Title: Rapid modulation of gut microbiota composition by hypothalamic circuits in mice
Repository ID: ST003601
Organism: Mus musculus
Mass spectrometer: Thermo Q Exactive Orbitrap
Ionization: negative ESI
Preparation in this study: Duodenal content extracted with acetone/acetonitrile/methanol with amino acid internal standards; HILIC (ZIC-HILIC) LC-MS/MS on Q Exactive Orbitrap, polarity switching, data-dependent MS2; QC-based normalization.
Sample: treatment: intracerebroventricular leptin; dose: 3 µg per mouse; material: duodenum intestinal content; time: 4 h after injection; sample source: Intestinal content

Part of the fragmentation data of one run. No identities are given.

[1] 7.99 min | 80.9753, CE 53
{"masses": [65.1329],
 "heights": [100]}

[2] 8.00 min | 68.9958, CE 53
{"masses": [59.3966, 62.1109],
 "heights": [100, 99]}

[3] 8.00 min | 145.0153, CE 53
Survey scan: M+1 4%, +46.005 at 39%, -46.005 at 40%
{"masses": [54.3863, 56.3919, 62.5616, 100.0644, 100.1584, 101.0250],
 "heights": [52, 76, 64, 69, 68, 100]}

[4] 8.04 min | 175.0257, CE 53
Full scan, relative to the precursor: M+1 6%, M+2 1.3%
{"masses": [59.0140, 60.0171, 87.0098, 88.0132, 115.0062, 150.9489],
 "heights": [26, 32, 90, 100, 41, 36]}

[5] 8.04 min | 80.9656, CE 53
{"masses": [63.9625, 80.9656],
 "heights": [2, 100]}

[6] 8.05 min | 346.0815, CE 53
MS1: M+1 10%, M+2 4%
{"masses": [80.9656, 91.9920, 141.1035, 181.0271],
 "heights": [100, 8, 7, 7]}

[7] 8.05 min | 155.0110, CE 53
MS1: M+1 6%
{"masses": [59.6361, 74.3088, 76.8113, 78.2553, 80.8490, 81.8086, 88.0773, 111.0211],
 "heights": [17, 17, 18, 18, 17, 17, 16, 100]}

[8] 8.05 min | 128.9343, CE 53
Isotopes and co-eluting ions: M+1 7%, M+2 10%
{"masses": [56.2584, 57.6274, 59.8407, 69.2136, 80.7459, 84.9438],
 "heights": [29, 26, 28, 35, 28, 100]}

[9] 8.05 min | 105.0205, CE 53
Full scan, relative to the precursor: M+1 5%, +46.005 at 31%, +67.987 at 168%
{"masses": [59.0139, 72.9935, 91.9913, 105.0206],
 "heights": [49, 39, 37, 100]}

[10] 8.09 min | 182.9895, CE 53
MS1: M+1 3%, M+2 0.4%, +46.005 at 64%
{"masses": [68.9958, 112.9871],
 "heights": [100, 23]}

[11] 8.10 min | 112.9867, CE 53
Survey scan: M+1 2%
{"masses": [68.9959],
 "heights": [100]}

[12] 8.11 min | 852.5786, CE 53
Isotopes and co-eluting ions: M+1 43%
{"masses": [78.9594, 91.9873, 91.9935, 173.1934, 281.2480, 376.0587, 492.9930, 780.2029, 792.5614, 852.5782],
 "heights": [100, 24, 67, 13, 19, 13, 13, 23, 31, 34]}

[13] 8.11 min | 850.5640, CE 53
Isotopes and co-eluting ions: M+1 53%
{"masses": [78.9595, 91.9872, 91.9935, 276.0822, 311.9625, 448.3146, 472.5157, 783.0511, 790.5443, 850.5654],
 "heights": [100, 21, 74, 14, 14, 15, 14, 14, 35, 55]}

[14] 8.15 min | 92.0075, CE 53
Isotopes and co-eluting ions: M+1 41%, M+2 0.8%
{"masses": [56.4312, 62.5448, 64.7446, 70.8776, 72.2890],
 "heights": [82, 100, 94, 90, 85]}

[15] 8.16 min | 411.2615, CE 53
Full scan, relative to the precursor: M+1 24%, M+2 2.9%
{"masses": [67.0019, 91.9893, 91.9945, 125.9564, 158.1271, 183.1499, 227.1417, 334.8257, 373.0865, 411.2630],
 "heights": [32, 92, 48, 33, 30, 45, 39, 37, 36, 100]}

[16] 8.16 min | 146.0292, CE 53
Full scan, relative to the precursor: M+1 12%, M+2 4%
{"masses": [50.1243, 57.6876, 60.5486, 71.6319, 73.6403, 81.0843, 82.8049, 90.3271, 91.9922, 105.9750],
 "heights": [10, 11, 10, 11, 15, 12, 13, 11, 100, 13]}

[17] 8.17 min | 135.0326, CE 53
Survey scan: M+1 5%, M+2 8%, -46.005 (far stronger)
{"masses": [50.9555, 62.0551, 65.0147, 92.0264, 107.0374, 108.1234, 117.1201, 135.0322],
 "heights": [34, 40, 52, 100, 40, 40, 43, 74]}

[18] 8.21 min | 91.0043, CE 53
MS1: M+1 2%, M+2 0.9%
{"masses": [54.7756, 64.7996, 78.3573],
 "heights": [88, 98, 100]}

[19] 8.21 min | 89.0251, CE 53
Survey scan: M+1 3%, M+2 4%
{"masses": [51.1023, 53.4750, 54.8348, 55.2622, 57.1565, 71.0142, 80.6216, 89.0251],
 "heights": [2, 3, 2, 2, 2, 4, 2, 100]}

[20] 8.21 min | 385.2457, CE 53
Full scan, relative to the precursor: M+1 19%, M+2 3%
{"masses": [88.0408, 91.9889, 93.9757, 116.0735, 120.8845, 140.0019, 181.1335, 195.0839, 200.2389, 385.2472],
 "heights": [29, 100, 17, 21, 22, 21, 20, 18, 19, 69]}

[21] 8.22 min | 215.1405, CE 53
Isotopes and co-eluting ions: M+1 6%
{"masses": [67.9545, 91.9893, 91.9955, 130.8646, 146.9490, 171.1530, 215.1409],
 "heights": [14, 100, 34, 16, 17, 18, 26]}

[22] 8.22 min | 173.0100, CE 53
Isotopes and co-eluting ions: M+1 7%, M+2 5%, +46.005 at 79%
{"masses": [73.6036, 78.2396, 89.1297, 91.9895, 95.6714, 168.7165],
 "heights": [72, 67, 66, 100, 69, 80]}

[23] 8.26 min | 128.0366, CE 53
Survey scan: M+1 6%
{"masses": [52.2786, 65.1505, 71.7965, 79.4149, 91.9917, 97.6582, 121.6675, 128.0369],
 "heights": [26, 29, 29, 29, 67, 36, 33, 100]}

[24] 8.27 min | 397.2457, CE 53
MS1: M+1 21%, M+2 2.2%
{"masses": [65.9417, 91.9922, 139.0888, 183.1508, 387.6647, 397.2476],
 "heights": [18, 59, 25, 40, 23, 100]}

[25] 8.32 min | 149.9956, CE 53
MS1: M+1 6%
{"masses": [51.2095, 64.4089, 103.9469, 120.1790],
 "heights": [85, 94, 100, 92]}

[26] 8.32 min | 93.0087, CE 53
{"masses": [52.3074, 52.7765, 54.6183, 57.0010, 93.0102],
 "heights": [70, 63, 64, 71, 100]}

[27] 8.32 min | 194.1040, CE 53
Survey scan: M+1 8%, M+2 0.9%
{"masses": [58.4234, 62.5862, 70.9573, 79.2171, 91.9920, 147.0534, 168.5107],
 "heights": [14, 14, 16, 17, 100, 20, 18]}

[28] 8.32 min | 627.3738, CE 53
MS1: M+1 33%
{"masses": [56.8941, 73.0411, 79.0957, 83.0734, 91.9927, 169.1010, 210.1917, 221.9595, 440.7069, 627.3757],
 "heights": [15, 20, 15, 17, 27, 17, 18, 17, 16, 100]}

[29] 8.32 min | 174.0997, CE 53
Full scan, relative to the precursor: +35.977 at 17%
{"masses": [75.0130, 91.9882, 91.9935, 106.9375, 150.9568, 156.0764, 174.0995],
 "heights": [48, 71, 59, 28, 31, 100, 69]}

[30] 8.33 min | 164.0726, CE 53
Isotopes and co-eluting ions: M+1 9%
{"masses": [51.7403, 91.9890, 136.3899, 148.0510],
 "heights": [22, 100, 28, 36]}

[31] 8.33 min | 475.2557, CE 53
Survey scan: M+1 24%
{"masses": [73.0412, 91.9878, 91.9932, 114.0579, 116.0526, 152.8316, 229.0186, 229.7499, 298.2386, 475.2603],
 "heights": [30, 59, 63, 100, 64, 29, 33, 35, 34, 51]}

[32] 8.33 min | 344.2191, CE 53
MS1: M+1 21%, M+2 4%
{"masses": [74.0250, 91.9895, 129.1048, 143.1208, 159.1160, 203.1139, 225.1608, 292.9012, 344.2197],
 "heights": [100, 35, 49, 71, 35, 31, 36, 32, 78]}

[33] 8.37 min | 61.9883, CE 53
{"masses": [61.9884],
 "heights": [100]}

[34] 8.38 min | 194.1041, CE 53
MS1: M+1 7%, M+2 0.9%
{"masses": [79.3117, 85.8317, 91.9918, 100.1883, 104.2947, 188.3232],
 "heights": [44, 43, 100, 49, 46, 53]}

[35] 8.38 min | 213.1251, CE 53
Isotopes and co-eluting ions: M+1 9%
{"masses": [52.9114, 91.9883, 91.9932, 92.9888, 213.1251],
 "heights": [24, 34, 49, 26, 100]}

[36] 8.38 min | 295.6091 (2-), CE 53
{"masses": [79.9578, 80.9657, 91.9901, 96.9611, 106.9818, 108.8659, 265.9464, 295.6097, 426.2919, 494.2585],
 "heights": [80, 7, 5, 100, 5, 5, 4, 8, 5, 15]}

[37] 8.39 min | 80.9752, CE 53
{"masses": [67.2696, 77.6834],
 "heights": [100, 93]}

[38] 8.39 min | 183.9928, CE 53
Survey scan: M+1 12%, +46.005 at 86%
{"masses": [68.9957, 69.9992, 83.0778, 91.9935, 113.9904],
 "heights": [100, 53, 12, 17, 23]}

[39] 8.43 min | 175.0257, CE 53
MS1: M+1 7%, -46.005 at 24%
{"masses": [59.0139, 87.0095, 104.0467, 138.1057],
 "heights": [19, 100, 15, 14]}

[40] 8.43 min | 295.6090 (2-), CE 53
{"masses": [79.9578, 80.9658, 96.9611, 106.9821, 295.6097, 494.2581, 495.2634],
 "heights": [71, 7, 100, 5, 5, 9, 5]}

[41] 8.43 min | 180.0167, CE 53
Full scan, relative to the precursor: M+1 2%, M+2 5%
{"masses": [70.6663, 91.9921, 92.9851, 98.2625, 111.8232, 116.6205, 118.3794, 131.7434, 137.2777, 175.5735],
 "heights": [45, 100, 72, 52, 53, 51, 45, 48, 48, 50]}

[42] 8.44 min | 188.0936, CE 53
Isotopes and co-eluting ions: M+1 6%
{"masses": [68.6353, 77.4933, 135.8923, 146.1166],
 "heights": [100, 95, 96, 86]}

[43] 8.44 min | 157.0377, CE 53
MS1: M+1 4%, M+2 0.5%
{"masses": [58.5140, 69.2651, 70.7774, 82.2249, 94.5399, 103.6555, 120.2584],
 "heights": [75, 78, 95, 91, 87, 89, 100]}

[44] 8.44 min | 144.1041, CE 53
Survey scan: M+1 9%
{"masses": [55.9255, 60.9403, 66.9933, 91.9903],
 "heights": [74, 73, 87, 100]}

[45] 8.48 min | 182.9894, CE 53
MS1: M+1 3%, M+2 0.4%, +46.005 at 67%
{"masses": [68.9958, 112.9870],
 "heights": [100, 27]}

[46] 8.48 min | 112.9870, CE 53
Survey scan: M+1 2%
{"masses": [68.9959],
 "heights": [100]}

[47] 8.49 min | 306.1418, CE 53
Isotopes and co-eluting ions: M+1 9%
{"masses": [62.0291, 64.8922, 97.0055, 114.0323, 146.0430, 157.0386],
 "heights": [34, 40, 100, 83, 40, 40]}

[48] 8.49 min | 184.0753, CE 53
{"masses": [68.9958, 69.9992, 91.8810, 105.9428, 112.9874, 113.9905],
 "heights": [100, 46, 8, 8, 9, 23]}

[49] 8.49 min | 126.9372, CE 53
{"masses": [54.9707, 56.0546, 82.9466, 91.9917, 93.0074],
 "heights": [19, 24, 100, 25, 24]}

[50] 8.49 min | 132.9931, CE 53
{"masses": [68.9958, 71.0141, 78.0211, 91.9910, 115.0048],
 "heights": [100, 30, 10, 21, 30]}

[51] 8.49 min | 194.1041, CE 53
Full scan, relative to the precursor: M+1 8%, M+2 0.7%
{"masses": [52.4237, 54.6102, 77.4340, 89.9924, 91.9940, 129.2754, 133.2527],
 "heights": [65, 71, 71, 66, 100, 76, 78]}

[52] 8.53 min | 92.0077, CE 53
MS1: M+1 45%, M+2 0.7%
{"masses": [52.6350, 62.5967],
 "heights": [97, 100]}

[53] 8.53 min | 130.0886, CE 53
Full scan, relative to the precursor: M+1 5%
{"masses": [52.0116, 85.1573, 91.9926, 130.0887],
 "heights": [3, 3, 5, 100]}

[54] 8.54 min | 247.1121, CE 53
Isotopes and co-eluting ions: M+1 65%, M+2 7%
{"masses": [51.0079, 55.0705, 81.9205, 91.9897, 117.1024, 141.1050, 154.0311, 191.9746, 205.0475, 247.1131],
 "heights": [55, 51, 57, 89, 54, 71, 59, 73, 55, 100]}

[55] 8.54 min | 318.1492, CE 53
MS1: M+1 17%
{"masses": [66.9471, 73.0194, 88.0412, 91.9879, 91.9929, 116.0775, 131.9105, 282.1433, 318.1498],
 "heights": [19, 21, 72, 21, 64, 21, 28, 28, 100]}

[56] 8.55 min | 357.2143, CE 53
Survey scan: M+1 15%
{"masses": [53.9934, 88.0412, 91.9901, 129.1053, 130.0895, 357.2177],
 "heights": [16, 59, 65, 24, 54, 100]}

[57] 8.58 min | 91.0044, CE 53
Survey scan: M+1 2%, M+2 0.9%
{"masses": [51.6696, 52.0235, 53.8632, 62.1460, 70.0793, 72.5152, 88.7651, 89.0867],
 "heights": [81, 81, 77, 100, 96, 91, 100, 98]}

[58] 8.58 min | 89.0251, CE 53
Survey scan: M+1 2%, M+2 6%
{"masses": [70.0834, 71.0141, 87.0099, 89.0251],
 "heights": [2, 4, 2, 100]}

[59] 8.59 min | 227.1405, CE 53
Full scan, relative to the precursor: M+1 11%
{"masses": [71.0143, 91.9907, 112.9894, 114.0575, 227.1416],
 "heights": [61, 100, 70, 85, 59]}

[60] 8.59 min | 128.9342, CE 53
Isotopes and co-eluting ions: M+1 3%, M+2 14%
{"masses": [60.3571, 84.9437, 91.9914, 110.3868, 120.0710],
 "heights": [10, 100, 50, 15, 12]}

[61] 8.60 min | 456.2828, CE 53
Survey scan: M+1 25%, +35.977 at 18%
{"masses": [91.9885, 91.9941, 130.0887, 185.0994, 298.2482, 316.2675, 456.2834],
 "heights": [64, 50, 58, 29, 41, 27, 100]}

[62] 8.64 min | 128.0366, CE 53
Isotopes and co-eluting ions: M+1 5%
{"masses": [54.1064, 71.3600, 91.0909, 91.9908, 128.0366],
 "heights": [15, 13, 12, 16, 100]}

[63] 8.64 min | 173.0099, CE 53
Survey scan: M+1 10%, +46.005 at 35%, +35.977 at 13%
{"masses": [53.0776, 71.0140, 91.9890, 91.9943, 154.9489],
 "heights": [39, 65, 83, 85, 100]}

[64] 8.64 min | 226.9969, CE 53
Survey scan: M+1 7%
{"masses": [71.0141, 77.9339, 90.9752, 91.9879, 91.9929, 99.0099, 111.0106, 112.9895, 219.8777],
 "heights": [63, 38, 45, 45, 81, 54, 45, 100, 45]}

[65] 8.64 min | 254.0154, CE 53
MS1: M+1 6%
{"masses": [61.9883, 91.9913],
 "heights": [100, 7]}

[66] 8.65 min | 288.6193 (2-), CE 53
{"masses": [79.9577, 80.9655, 91.9888, 91.9940, 111.7930, 124.0092, 139.6661, 291.1775, 496.2743, 511.1768],
 "heights": [70, 100, 13, 8, 6, 7, 6, 6, 60, 6]}

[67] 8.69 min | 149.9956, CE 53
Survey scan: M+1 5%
{"masses": [59.0408, 70.9263, 94.0500, 149.9957],
 "heights": [35, 34, 41, 100]}

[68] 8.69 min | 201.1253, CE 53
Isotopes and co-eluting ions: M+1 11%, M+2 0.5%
{"masses": [87.0571, 88.0415, 130.0889, 140.1100, 157.1363, 201.1254],
 "heights": [12, 12, 14, 8, 31, 100]}

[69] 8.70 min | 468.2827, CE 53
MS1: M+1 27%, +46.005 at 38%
{"masses": [91.9895, 114.0578, 144.0784, 183.1511, 184.0231, 363.2993, 468.2847],
 "heights": [74, 56, 16, 13, 12, 15, 100]}

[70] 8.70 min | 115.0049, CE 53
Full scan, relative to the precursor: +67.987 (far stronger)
{"masses": [51.0205, 67.9292, 91.9898, 101.9633],
 "heights": [41, 47, 100, 53]}

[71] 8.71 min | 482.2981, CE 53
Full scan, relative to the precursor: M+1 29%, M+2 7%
{"masses": [60.0351, 76.8886, 86.0340, 87.0570, 91.9910, 227.1414, 314.1696, 422.1617, 482.2987],
 "heights": [18, 19, 19, 42, 100, 28, 21, 23, 85]}

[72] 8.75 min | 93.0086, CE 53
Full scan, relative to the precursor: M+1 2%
{"masses": [52.8896, 53.1354, 58.3141, 65.0144, 85.8384, 93.0100],
 "heights": [50, 52, 49, 100, 56, 60]}

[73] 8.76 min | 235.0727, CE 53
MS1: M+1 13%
{"masses": [91.9923, 92.0514, 130.0674, 131.0384, 144.0473],
 "heights": [100, 59, 90, 32, 83]}

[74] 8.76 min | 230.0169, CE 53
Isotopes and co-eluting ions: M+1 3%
{"masses": [59.9132, 61.9883, 68.9959, 69.9995, 91.9931, 113.9907, 124.0164, 167.0220],
 "heights": [9, 35, 100, 22, 27, 17, 17, 51]}

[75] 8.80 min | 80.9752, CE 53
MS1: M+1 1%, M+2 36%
{"masses": [58.3975, 63.5141, 67.6759, 69.8079],
 "heights": [97, 100, 96, 91]}

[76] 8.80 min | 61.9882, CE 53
{"masses": [61.9883],
 "heights": [100]}

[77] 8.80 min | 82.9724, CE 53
{"masses": [55.7638, 60.6657],
 "heights": [92, 100]}

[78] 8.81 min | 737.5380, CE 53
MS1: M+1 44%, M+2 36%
{"masses": [78.9595],
 "heights": [100]}

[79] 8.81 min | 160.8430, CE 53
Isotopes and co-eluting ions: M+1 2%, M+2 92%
{"masses": [56.3124, 63.1881, 63.7140, 68.5626, 68.7037, 76.0105, 86.7087, 91.9918, 106.6041, 160.8433],
 "heights": [5, 6, 5, 6, 5, 6, 5, 10, 7, 100]}

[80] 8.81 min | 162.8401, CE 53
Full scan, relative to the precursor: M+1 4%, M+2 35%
{"masses": [56.1788, 65.3566, 72.5428, 85.2575, 91.9885, 103.2121, 128.3906, 162.8405],
 "heights": [5, 6, 5, 6, 6, 6, 6, 100]}

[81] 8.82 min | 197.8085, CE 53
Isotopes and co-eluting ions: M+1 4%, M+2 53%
{"masses": [67.0973, 91.9917, 160.8434, 162.8405, 178.0039, 195.0937, 197.8090],
 "heights": [6, 20, 33, 100, 6, 6, 32]}

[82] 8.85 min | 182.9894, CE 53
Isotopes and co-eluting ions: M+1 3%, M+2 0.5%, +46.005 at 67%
{"masses": [68.9958, 112.9870],
 "heights": [100, 26]}

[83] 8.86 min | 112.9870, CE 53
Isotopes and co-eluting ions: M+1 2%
{"masses": [68.9958],
 "heights": [100]}

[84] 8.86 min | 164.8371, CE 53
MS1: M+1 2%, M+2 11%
{"masses": [66.9674, 91.9880, 91.9929, 164.8371],
 "heights": [5, 6, 8, 100]}

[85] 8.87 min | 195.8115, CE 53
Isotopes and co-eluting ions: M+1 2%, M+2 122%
{"masses": [65.9529, 66.0858, 88.0852, 91.9888, 160.8433, 195.8121],
 "heights": [5, 7, 6, 14, 100, 21]}

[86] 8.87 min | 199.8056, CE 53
{"masses": [70.9410, 162.8409, 164.8379, 199.8065],
 "heights": [17, 87, 100, 33]}

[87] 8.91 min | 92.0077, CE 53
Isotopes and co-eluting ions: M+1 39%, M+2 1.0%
{"masses": [51.6824, 51.8800, 56.4512, 57.2430, 59.3029, 61.1475, 64.1610, 66.6623, 82.9722, 85.8539],
 "heights": [85, 69, 83, 100, 73, 90, 98, 90, 89, 89]}

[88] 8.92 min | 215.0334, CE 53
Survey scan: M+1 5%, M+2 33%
{"masses": [72.9413, 88.1168, 91.9906, 124.9387],
 "heights": [51, 62, 100, 53]}

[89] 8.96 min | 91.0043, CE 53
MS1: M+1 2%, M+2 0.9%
{"masses": [55.2237, 58.9998, 63.7119, 71.0426, 73.5042, 79.7356, 86.5743, 86.7166],
 "heights": [85, 74, 93, 81, 84, 100, 93, 87]}

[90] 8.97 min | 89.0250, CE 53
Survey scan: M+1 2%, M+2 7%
{"masses": [64.8022, 72.9926, 86.3033, 89.0251],
 "heights": [2, 2, 2, 100]}

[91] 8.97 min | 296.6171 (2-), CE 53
{"masses": [79.9577, 80.9656, 96.9611, 106.9821, 296.6173, 496.2741],
 "heights": [70, 7, 100, 6, 23, 21]}

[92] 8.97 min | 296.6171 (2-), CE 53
{"masses": [79.9577, 80.9656, 96.9611, 106.9821, 296.6172, 496.2739, 497.2769],
 "heights": [67, 6, 100, 5, 15, 13, 7]}

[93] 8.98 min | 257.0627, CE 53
{"masses": [56.9289, 62.0402, 71.9201, 91.9927, 179.8936, 220.8447],
 "heights": [44, 44, 49, 100, 66, 83]}

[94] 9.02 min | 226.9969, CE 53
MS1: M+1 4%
{"masses": [59.0138, 71.0140, 74.0778, 95.9796, 99.0098, 112.9894],
 "heights": [59, 100, 28, 29, 30, 97]}

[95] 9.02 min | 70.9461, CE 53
{"masses": [50.9317, 53.0032, 59.8333, 60.6212, 62.3867, 63.2679, 63.7915, 63.8431, 65.7760, 68.0359],
 "heights": [95, 89, 91, 91, 97, 100, 89, 95, 92, 87]}

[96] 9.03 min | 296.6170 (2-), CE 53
{"masses": [79.9578, 80.9656, 81.9537, 96.9611, 98.9569, 106.9820, 497.2770, 498.2755],
 "heights": [66, 6, 10, 100, 15, 5, 13, 6]}

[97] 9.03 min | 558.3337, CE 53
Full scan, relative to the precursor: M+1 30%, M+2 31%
{"masses": [78.9594, 79.9578, 91.9891, 96.9611, 98.9569, 283.2638, 284.2678, 509.3440],
 "heights": [100, 34, 5, 47, 5, 18, 42, 18]}

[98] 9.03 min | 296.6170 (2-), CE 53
{"masses": [79.9577, 80.9656, 81.9536, 96.9611, 98.9569, 106.9820, 496.2738, 497.2773, 498.2756],
 "heights": [69, 7, 11, 100, 17, 5, 4, 13, 8]}

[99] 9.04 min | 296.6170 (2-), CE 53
{"masses": [79.9577, 80.9656, 81.9536, 96.9611, 98.9568, 106.9821, 496.2743, 497.2773, 498.2765],
 "heights": [71, 6, 12, 100, 17, 5, 5, 13, 7]}

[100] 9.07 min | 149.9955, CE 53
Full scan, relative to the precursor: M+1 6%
{"masses": [54.5219, 65.5815, 66.1530, 83.1896, 91.9900, 95.0267, 97.8501, 121.7560, 129.3956, 149.9964],
 "heights": [18, 15, 17, 20, 100, 16, 21, 20, 20, 38]}
